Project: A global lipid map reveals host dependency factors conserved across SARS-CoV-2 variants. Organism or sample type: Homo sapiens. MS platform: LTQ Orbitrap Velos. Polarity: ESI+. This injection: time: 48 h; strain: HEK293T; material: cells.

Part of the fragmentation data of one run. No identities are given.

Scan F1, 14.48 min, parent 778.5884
strong (>30%): 184.0740
medium (5-30%): 185.0777 186.0784

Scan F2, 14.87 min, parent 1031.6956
strong (>30%): 701.0829 971.4049
medium (5-30%): 270.2399 661.1333 747.2805 767.8737 819.4452 869.6968 913.4220 915.4958 946.7723 963.5232 968.3359 995.2131

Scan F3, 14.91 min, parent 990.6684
strong (>30%): 471.2112 583.2869 636.6154 637.2466 693.1019 749.0232
medium (5-30%): 527.2743 563.2096 635.7606 691.3759 692.0773 695.3001 731.5169 747.7786

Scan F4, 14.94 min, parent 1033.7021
strong (>30%): 388.8602 466.9942 659.6769 797.2640 879.8496 913.6810 945.5627 947.7754 948.7339 951.5627 973.5239 975.8298 987.1715 1002.6359

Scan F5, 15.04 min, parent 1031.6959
strong (>30%): 683.5332 728.0497 793.1095 867.6441 879.4430 880.8708 904.6227 949.7120 970.9767 971.7532 972.7500 995.3621 998.9413 1013.5524

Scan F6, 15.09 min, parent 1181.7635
strong (>30%): 903.5626 1163.8438
medium (5-30%): 588.8200 853.8163 855.7065 929.7992 983.8516 1011.7720 1051.4738 1121.5144 1133.1376 1137.8132 1148.0289 1149.8414

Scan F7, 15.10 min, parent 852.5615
strong (>30%): 184.0740
medium (5-30%): 286.9913
weak (<5%): 124.9998 342.2701 435.1836 515.6826 630.5705 699.5691 726.8286 765.4479 775.2755 811.1711 811.3208 831.0103

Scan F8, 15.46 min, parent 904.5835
strong (>30%): 719.5486 817.6562 887.8420
medium (5-30%): 287.1288 311.1045 341.3472 389.7974 439.3299 563.9565 621.0981 648.4622 700.4320 721.6364 823.3721

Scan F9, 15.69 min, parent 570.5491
strong (>30%): 225.1808 272.3246
medium (5-30%): 123.0571 135.0559 137.0888 149.0974 328.3729 496.5053
weak (<5%): 121.0631 163.1176 172.1712 207.1716 553.5105 570.5510

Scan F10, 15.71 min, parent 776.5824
strong (>30%): 184.0386 504.3889 522.3542
medium (5-30%): 717.5234 758.6566

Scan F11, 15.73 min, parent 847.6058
strong (>30%): 459.2361 509.1990 746.3500 788.5515
medium (5-30%): 282.9762 389.1482 491.4626 506.3528 565.4496 648.5995 725.0273 735.5895 809.5168 811.4891

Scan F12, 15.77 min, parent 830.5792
strong (>30%): 743.5674
medium (5-30%): 184.1430 541.3716 570.7908 571.7047 744.6100 745.6190 748.6970 770.8188 771.6861 772.6263 812.0110 812.6824 813.4949

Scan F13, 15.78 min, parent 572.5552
strong (>30%): 225.2100 226.2101 254.3035 272.3266 498.5724
medium (5-30%): 123.1594 134.9573 136.0735 137.1532 150.1172 151.1568 227.2517 497.6825 554.6307

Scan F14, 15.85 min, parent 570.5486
strong (>30%): 225.1555 272.3021
medium (5-30%): 123.0778 135.1295 149.1494 254.2759 271.2720 328.3076 496.5337
weak (<5%): 137.0745 153.0945 158.2054 207.2319 514.5586

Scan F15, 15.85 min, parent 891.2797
strong (>30%): 283.0194
medium (5-30%): 265.0086 302.9650 609.5269 631.5084 649.5211 745.4761 746.4855
weak (<5%): 203.0531 320.9670 401.2445 463.2262 556.1261 581.3096

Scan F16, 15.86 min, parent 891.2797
strong (>30%): 282.9983 609.5940 631.5792
medium (5-30%): 303.0434 608.9503 649.6037 745.5388 746.5388
weak (<5%): 401.1898 545.3816 592.3060 610.3248 632.2618 816.5652

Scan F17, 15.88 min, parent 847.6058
strong (>30%): 648.6160 789.3940
medium (5-30%): 222.0325 282.9969 284.0819 461.3114 506.3043 507.2415 509.3406 649.7022 746.5322 787.2316 828.4515 829.5449

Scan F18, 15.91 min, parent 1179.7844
strong (>30%): 580.2907 592.3721 623.4269 664.2739 713.4305 767.6215 823.1963 875.6301 895.7394 957.5695 979.7076 982.4921 1089.5483 1144.9377

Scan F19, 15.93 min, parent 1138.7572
strong (>30%): 219.1749 563.2288 619.2913 675.3543 731.4170 787.4796
medium (5-30%): 163.1121 205.1234 286.9920 415.1750 471.2406 527.3015 843.5438 874.5408

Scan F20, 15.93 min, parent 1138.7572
strong (>30%): 563.2581 619.3187 675.3622 729.0854 731.4459 784.1292 785.2960 840.9991
medium (5-30%): 727.3674 787.5504 843.5250 895.9180 897.3439 953.4083

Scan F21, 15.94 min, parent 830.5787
strong (>30%): 570.6755 743.5492 772.6412
medium (5-30%): 184.1456 266.1075 504.5099 517.3819 571.7328 645.5857 732.6484 744.6580 771.7844 786.8055 812.6561

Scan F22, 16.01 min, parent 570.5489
strong (>30%): 225.1865 272.3106
medium (5-30%): 121.0282 135.0289 254.2925 496.5480
weak (<5%): 123.1385 137.1485 149.1169 151.1873 158.1510 163.2040 271.3106 553.4575

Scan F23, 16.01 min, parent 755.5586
strong (>30%): 184.0738 570.5483
medium (5-30%): 185.0769 225.2222 272.2975 299.2585
weak (<5%): 95.0859 109.1012 135.1176 254.2872 312.2530 346.3352 359.3297

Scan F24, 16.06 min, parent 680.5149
strong (>30%): 184.0739
medium (5-30%): 185.0775 186.0782

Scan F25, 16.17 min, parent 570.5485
strong (>30%): 225.1799 272.3081
medium (5-30%): 121.0930 123.1570 135.1618 149.1675 172.2088 207.2205 254.2998 271.3077 328.3255 496.4780
weak (<5%): 137.1767 151.0977

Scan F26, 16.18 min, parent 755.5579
strong (>30%): 184.0738 570.5490
medium (5-30%): 185.0775 514.4586 638.4532
weak (<5%): 95.0863 225.2232 272.2982 299.2602

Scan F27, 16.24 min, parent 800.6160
strong (>30%): 146.9821 617.4543 712.4890
medium (5-30%): 184.0740 460.2514 461.2576 513.2401 570.5524 595.4705 616.5048 713.4934 741.4470
weak (<5%): 459.2501 470.2678

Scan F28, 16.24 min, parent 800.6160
strong (>30%): 741.5406
medium (5-30%): 460.3185 461.3435 617.5521 712.5639 713.5573 740.9215
weak (<5%): 231.0687 459.4158 570.6181 740.0163 781.7221

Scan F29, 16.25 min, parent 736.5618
strong (>30%): 184.0387 595.4483 718.6048
medium (5-30%): 678.5684 719.6208
weak (<5%): 265.1252 606.5455 676.5513 693.4121

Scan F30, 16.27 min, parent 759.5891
strong (>30%): 281.1852 342.2132 570.7074 576.7405 640.5735 657.5259 661.6342 700.6693 701.7862 741.9701
medium (5-30%): 221.1143 282.0259 573.5508 716.5587

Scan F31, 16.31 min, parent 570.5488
strong (>30%): 225.2010 272.3161
medium (5-30%): 121.1121 135.1061 137.1225 149.1711 254.2978 328.3978 496.6543
weak (<5%): 123.1653 125.1138 151.1767 153.0986 163.1860

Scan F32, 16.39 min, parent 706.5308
strong (>30%): 184.0739
medium (5-30%): 185.0776 186.0784

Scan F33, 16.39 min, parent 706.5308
strong (>30%): 184.0148 185.0314
medium (5-30%): 186.0238

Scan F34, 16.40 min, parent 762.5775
strong (>30%): 184.0739
medium (5-30%): 319.8869 511.1861 603.5396 664.3886
weak (<5%): 117.0863 155.9621 162.1809 240.3001 291.1499 339.8799 340.7850 410.4245 513.7953

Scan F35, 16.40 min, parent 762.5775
strong (>30%): 184.0161 577.5336 621.5002 704.6594
medium (5-30%): 450.3079 476.4324 550.4156 551.4666 563.5611 575.4922 576.5508 703.5146 744.5945 745.5685

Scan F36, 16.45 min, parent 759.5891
strong (>30%): 433.2433 447.2769 574.5212 618.5617 635.6573 700.5634 701.5463 716.0994 750.0997
medium (5-30%): 184.1139 282.1138 570.6123 576.6368 726.4775

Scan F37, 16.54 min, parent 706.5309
strong (>30%): 184.0742
medium (5-30%): 185.0778 186.0785
weak (<5%): 184.0504

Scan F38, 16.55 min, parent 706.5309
strong (>30%): 184.0382
medium (5-30%): 185.0242 186.0164

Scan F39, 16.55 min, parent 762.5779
strong (>30%): 184.0740
medium (5-30%): 337.2747 621.4881
weak (<5%): 95.0861 130.8509 217.1149 263.2374 286.1685 299.2306 468.1903 473.8764 623.0715 641.7872 658.4155

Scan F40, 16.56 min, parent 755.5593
strong (>30%): 184.0739
medium (5-30%): 185.0774 570.5486
weak (<5%): 222.0151

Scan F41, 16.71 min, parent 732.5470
strong (>30%): 184.0044
medium (5-30%): 185.0117 185.9958

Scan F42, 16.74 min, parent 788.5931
strong (>30%): 603.6817 647.5197 729.5345 730.6279
medium (5-30%): 184.0888 476.3655 577.7338 589.7012 602.6481 728.0310 742.6212 745.5363 770.6852 771.6561

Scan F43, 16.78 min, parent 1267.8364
strong (>30%): 985.6285 1041.9543
medium (5-30%): 295.3691 581.4180 649.1997 780.5961 829.9007 843.7430 921.9823 932.7775 1040.7057 1096.8562 1097.7014 1154.3695

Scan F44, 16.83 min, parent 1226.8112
strong (>30%): 1041.4410 1097.5217 1153.5325
medium (5-30%): 931.7325 985.3976 1096.3619 1152.0997
weak (<5%): 1098.4069 1154.2711

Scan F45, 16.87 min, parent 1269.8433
strong (>30%): 986.5159 1024.8510 1042.8245 1098.3643
medium (5-30%): 293.2318 459.2700 874.2482 892.7222 929.6647 984.7609 1041.6218 1154.6630 1166.1418 1210.7518

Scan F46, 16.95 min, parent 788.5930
strong (>30%): 603.5896 730.6200
medium (5-30%): 184.0453 589.6618 602.4336 647.4770 728.5110 729.5369 770.5443 771.4526
weak (<5%): 309.1862 577.5620 664.5516 745.5576

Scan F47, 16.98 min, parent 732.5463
strong (>30%): 183.9922 185.0107
medium (5-30%): 186.0326

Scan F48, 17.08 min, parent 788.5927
strong (>30%): 730.5895
medium (5-30%): 184.0989 603.5983 647.6151 729.7296
weak (<5%): 367.2426 368.1246 399.3824 602.6273 606.2409 731.2938 771.7448

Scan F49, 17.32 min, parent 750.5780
strong (>30%): 609.5850 692.5751
medium (5-30%): 184.1119 359.3709 392.4152 399.1037 438.3938 498.4189 551.8828 565.7104 603.7634 626.9866 691.6429 732.7646

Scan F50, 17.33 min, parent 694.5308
strong (>30%): 184.0739
medium (5-30%): 185.0775 186.0783

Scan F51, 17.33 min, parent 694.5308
strong (>30%): 184.0334 185.0436
medium (5-30%): 186.0601

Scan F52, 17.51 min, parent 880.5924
strong (>30%): 184.0735 793.4769
medium (5-30%): 465.2357 509.2029 740.2667 770.8531 800.2611 861.3133 865.3743
weak (<5%): 97.1097 261.9774 429.4641 467.8073 676.1255

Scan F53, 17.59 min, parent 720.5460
strong (>30%): 184.0740
medium (5-30%): 185.0776 186.0784 720.5431

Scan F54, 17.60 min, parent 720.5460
strong (>30%): 184.0252 185.0303
medium (5-30%): 186.0486
weak (<5%): 596.5064

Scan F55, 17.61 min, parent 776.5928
strong (>30%): 184.0339 577.5593 591.5617 718.5989
medium (5-30%): 437.3734 603.6060 717.5596
weak (<5%): 339.2248 466.3987 491.3862 524.3979 590.6625 635.7347 758.9492

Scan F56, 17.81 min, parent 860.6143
strong (>30%): 207.9988
medium (5-30%): 120.9665 264.2691 283.0194 653.5519 675.5316 677.5492 801.5444
weak (<5%): 110.0222 146.9827 184.0759 595.4720 603.5402 674.5180

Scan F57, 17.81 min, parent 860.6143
strong (>30%): 207.9318 653.5812 674.6184 675.5925 773.5117 778.6005 801.6080
medium (5-30%): 258.0565 518.4543 536.4877 603.5778 762.6852 772.5806 800.7386

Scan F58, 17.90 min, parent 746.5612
strong (>30%): 184.0130
medium (5-30%): 185.0111 186.0077 622.4889

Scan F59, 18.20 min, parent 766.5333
strong (>30%): 625.5720 707.7469
medium (5-30%): 583.5382 624.6353
weak (<5%): 184.0405 623.5684

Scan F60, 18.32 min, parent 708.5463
strong (>30%): 184.0738
medium (5-30%): 185.0774 186.0782

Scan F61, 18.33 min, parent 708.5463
strong (>30%): 184.0170
medium (5-30%): 185.0189 186.0479

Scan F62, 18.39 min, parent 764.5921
strong (>30%): 184.0738
medium (5-30%): 104.1072 339.2887 623.5061
weak (<5%): 93.0702 95.0861 117.0709 121.1023 337.2791 341.2241 689.8772 746.5532

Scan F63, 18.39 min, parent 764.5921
strong (>30%): 623.5615
medium (5-30%): 706.6585 746.7071
weak (<5%): 184.0385 579.5671 624.4052 705.8051

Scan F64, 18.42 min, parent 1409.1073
strong (>30%): 703.6659 706.5797 889.5974
medium (5-30%): 720.5909
weak (<5%): 685.7324 702.7031 717.7393 886.7958 888.0731

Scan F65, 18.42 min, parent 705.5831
strong (>30%): 184.0737
medium (5-30%): 185.0775 186.0782
weak (<5%): 184.0960

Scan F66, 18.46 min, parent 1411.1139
strong (>30%): 703.5836 704.6874 706.6509 707.6051 708.6902 889.6847 890.7219 891.6610
medium (5-30%): 705.6522 721.6045 722.6534 887.8636
weak (<5%): 718.7277 720.6741

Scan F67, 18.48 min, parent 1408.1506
strong (>30%): 703.5033 704.6075 705.6161 887.6798 888.6221
medium (5-30%): 886.5802
weak (<5%): 718.0822 718.8768 732.6594

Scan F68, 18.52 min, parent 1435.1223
strong (>30%): 703.5725 732.6534 915.0468 915.7175
medium (5-30%): 732.0428 746.6276
weak (<5%): 685.5756 717.5763 886.7665

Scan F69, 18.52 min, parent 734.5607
strong (>30%): 184.0875 185.0994
medium (5-30%): 186.1337

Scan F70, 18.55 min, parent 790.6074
strong (>30%): 184.0334 605.5880 649.5674 732.5397
medium (5-30%): 262.2517 591.6184 610.6916 628.7109
weak (<5%): 506.3458 524.4073 603.6300 604.6208 612.7041 747.4875

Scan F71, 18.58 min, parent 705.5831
strong (>30%): 184.0738
medium (5-30%): 185.0774 186.0782

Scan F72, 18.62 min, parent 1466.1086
strong (>30%): 732.5964 733.5929 734.5684
medium (5-30%): 746.5376 747.6084 748.6212 916.6688 917.6700 1406.9868
weak (<5%): 915.7189

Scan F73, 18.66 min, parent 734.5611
strong (>30%): 184.1204
medium (5-30%): 185.1261 186.1374

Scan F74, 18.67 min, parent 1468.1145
strong (>30%): 184.0737
medium (5-30%): 185.0772 186.0781
weak (<5%): 125.0003 734.5690

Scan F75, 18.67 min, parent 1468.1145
strong (>30%): 733.5762 734.5922 735.6057
medium (5-30%): 732.5801 736.5630 746.7952 747.6261 748.5782 749.6527 917.8680 918.6760 1409.1113
weak (<5%): 750.5890 1408.1594

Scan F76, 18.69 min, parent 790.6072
strong (>30%): 184.0086 649.5908 732.5259
medium (5-30%): 524.3940 605.6689
weak (<5%): 506.4292 731.1397

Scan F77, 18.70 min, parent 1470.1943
strong (>30%): 732.5851 738.7372 915.6409
medium (5-30%): 737.9236 746.7805
weak (<5%): 733.6046 752.8433 914.3519 916.4534

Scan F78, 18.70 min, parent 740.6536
strong (>30%): 184.0738
medium (5-30%): 185.0773 186.0780

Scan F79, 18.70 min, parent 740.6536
strong (>30%): 184.0421 185.0646
medium (5-30%): 186.0882 599.6425 722.7830

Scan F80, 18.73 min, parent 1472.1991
strong (>30%): 732.6199 733.6229 734.6080 738.5684 739.7007 740.6748 915.7177 916.6969 917.6246
medium (5-30%): 746.6498 747.8114
weak (<5%): 748.8092 754.7499 1413.1891

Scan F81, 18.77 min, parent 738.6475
strong (>30%): 184.0696
medium (5-30%): 185.0450 721.7864

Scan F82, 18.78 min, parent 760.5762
strong (>30%): 184.0737
medium (5-30%): 185.0773 186.0781 577.5642 701.5571

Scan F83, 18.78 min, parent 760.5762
strong (>30%): 184.0547 701.6442
medium (5-30%): 185.0401 701.0236
weak (<5%): 186.0608 577.6676

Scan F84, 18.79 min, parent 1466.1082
strong (>30%): 732.5792 733.5905 734.5908
medium (5-30%): 746.7194 747.6311 748.6156 1407.2250
weak (<5%): 915.7234 916.7920 917.7043

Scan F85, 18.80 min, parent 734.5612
strong (>30%): 184.0143
medium (5-30%): 185.0486 186.0496

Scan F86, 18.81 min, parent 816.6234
strong (>30%): 758.5786
medium (5-30%): 631.5560 675.5731 757.6888
weak (<5%): 183.9875 605.6082 630.6922 756.7938

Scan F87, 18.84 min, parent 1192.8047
strong (>30%): 897.7668 989.7341 1007.5023 1045.8164 1063.0524 1063.6792 1101.7795 1118.1825 1118.9396 1119.6951
medium (5-30%): 843.6996 950.2307 1006.3287 1062.2542

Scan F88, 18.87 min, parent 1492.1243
strong (>30%): 732.6220 733.6182 734.5946 758.5728 759.6059 760.6031
medium (5-30%): 746.6577 747.6086 748.5774 772.5516 773.6730 774.6818 917.6859 1433.0399

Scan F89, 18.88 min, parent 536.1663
strong (>30%): 149.0453 281.0519 299.0627 415.0378
medium (5-30%): 91.0576 167.0560 221.0851 223.0644 239.0957 344.9773 359.0294
weak (<5%): 225.0435 326.9667 341.0190

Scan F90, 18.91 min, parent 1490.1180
strong (>30%): 732.6042 758.5868
medium (5-30%): 746.5486 772.6238 915.6088 941.6482 1431.2081

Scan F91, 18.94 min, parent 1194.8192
strong (>30%): 675.4171 729.2917 731.4602 785.0414 840.9982 897.0107
medium (5-30%): 563.2682 619.3499 728.3069 787.4744 839.1561 843.4659 899.6199 953.4674
